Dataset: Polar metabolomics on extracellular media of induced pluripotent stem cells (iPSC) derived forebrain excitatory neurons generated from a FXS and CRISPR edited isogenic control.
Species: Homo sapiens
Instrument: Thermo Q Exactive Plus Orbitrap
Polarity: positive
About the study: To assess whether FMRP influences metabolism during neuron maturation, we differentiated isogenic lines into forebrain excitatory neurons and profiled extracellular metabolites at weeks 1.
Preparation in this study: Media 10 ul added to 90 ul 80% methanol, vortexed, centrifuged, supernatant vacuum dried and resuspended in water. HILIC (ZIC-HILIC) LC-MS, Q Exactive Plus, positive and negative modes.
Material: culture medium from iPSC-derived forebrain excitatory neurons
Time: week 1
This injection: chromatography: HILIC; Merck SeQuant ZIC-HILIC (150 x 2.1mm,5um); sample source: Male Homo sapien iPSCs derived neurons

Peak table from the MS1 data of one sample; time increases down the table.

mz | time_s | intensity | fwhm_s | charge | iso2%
175.131 | 964 | 2.0e4 | 7 | - | -
133.086 | 964 | 2.0e4 | 25 | - | -
170.081 | 964 | 2.0e4 | 23 | - | -
184.170 | 965 | 1.8e4 | 10 | - | -
251.070 | 967 | 3.1e4 | 17 | - | -
102.067 | 967 | 2.1e4 | 12 | - | -
234.149 | 967 | 2.0e4 | 33 | - | -
168.123 | 967 | 1.9e4 | 9 | - | -
201.123 | 967 | 1.9e4 | 12 | - | -
212.105 | 968 | 4.0e4 | 15 | - | -
222.966 | 968 | 3.9e4 | 141 | - | -
121.101 | 968 | 1.9e4 | 26 | - | -
104.071 | 970 | 3.0e5 | 23 | - | -
185.117 | 970 | 2.5e4 | 12 | - | -
141.983 | 971 | 2.0e4 | 29 | - | -
120.091 | 972 | 3.8e4 | 17 | - | -
108.081 | 972 | 2.1e4 | 17 | - | -
124.039 | 972 | 2.1e4 | 10 | - | -
297.242 | 972 | 1.9e4 | 13 | - | -
129.070 | 974 | 2.4e4 | 15 | - | -
103.055 | 974 | 2.2e4 | 13 | - | -
203.107 | 974 | 1.6e4 | 12 | - | -
181.122 | 975 | 2.5e4 | 7 | - | -
167.093 | 975 | 1.7e4 | 9 | - | -
186.149 | 977 | 3.2e4 | 87 | - | -
134.071 | 977 | 2.3e4 | 13 | - | -
198.017 | 977 | 1.7e4 | 13 | - | -
212.106 | 978 | 3.9e4 | 10 | - | -
153.066 | 978 | 1.7e4 | 19 | - | -
290.034 | 980 | 2.1e4 | 9 | - | -
203.184 | 980 | 1.8e4 | 12 | - | -
174.112 | 981 | 2.7e4 | 67 | - | -
83.061 | 983 | 2.8e5 | 25 | - | -
200.201 | 983 | 3.0e4 | 9 | - | -
